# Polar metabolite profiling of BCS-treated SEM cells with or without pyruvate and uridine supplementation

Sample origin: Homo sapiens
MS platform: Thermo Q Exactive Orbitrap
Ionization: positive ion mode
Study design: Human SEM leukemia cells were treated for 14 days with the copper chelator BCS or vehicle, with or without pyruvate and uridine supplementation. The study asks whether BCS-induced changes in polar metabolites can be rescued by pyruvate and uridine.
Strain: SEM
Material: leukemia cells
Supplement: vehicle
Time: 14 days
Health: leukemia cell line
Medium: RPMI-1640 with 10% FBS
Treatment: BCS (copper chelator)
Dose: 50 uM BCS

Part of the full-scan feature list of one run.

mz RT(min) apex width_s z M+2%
376.024 9.95 1.3e5 15 - -
149.117 9.95 1.2e5 15 - -
118.122 9.95 1.1e5 28 - -
161.128 9.95 9.9e4 15 - -
168.122 9.95 9.1e4 42 - -
405.195 9.95 6.8e4 6 - -
117.091 9.95 6.3e4 365 - -
321.091 9.97 4.2e5 15 - -
336.138 9.97 1.7e5 9 - -
543.025 9.97 1.6e5 13 - -
184.027 9.97 9.5e4 15 - -
126.265 9.97 8.3e4 12 - -
434.332 9.97 8.0e4 36 - -
177.032 9.97 7.7e4 9 - -
120.102 9.97 5.5e4 13 - -
167.154 9.97 4.6e4 7 - -
306.074 10.00 4.6e5 12 - -
321.052 10.00 2.7e5 13 - -
250.998 10.00 2.4e5 13 - -
272.999 10.00 1.7e5 10 - -
155.010 10.00 9.2e4 12 - -
329.059 10.00 7.3e4 13 - -
148.096 10.00 6.8e4 103 - -
532.438 10.00 5.5e4 42 - -
71.085 10.00 4.7e4 19 - -
722.503 10.00 4.1e4 15 - -
345.032 10.02 4.3e5 9 - -
475.093 10.02 4.1e5 16 1 -
140.010 10.02 3.3e5 12 - -
356.085 10.02 2.7e5 10 - -
190.047 10.02 1.5e5 10 - -
491.088 10.02 1.4e5 12 - -
190.199 10.02 1.2e5 65 - -
214.070 10.02 1.2e5 15 - -
716.150 10.02 1.2e5 10 - -
128.070 10.02 8.1e4 62 - -
367.002 10.02 7.9e4 21 - -
320.072 10.02 7.7e4 10 - -
90.055 10.02 6.6e4 73 - -
123.080 10.02 6.5e4 82 - -
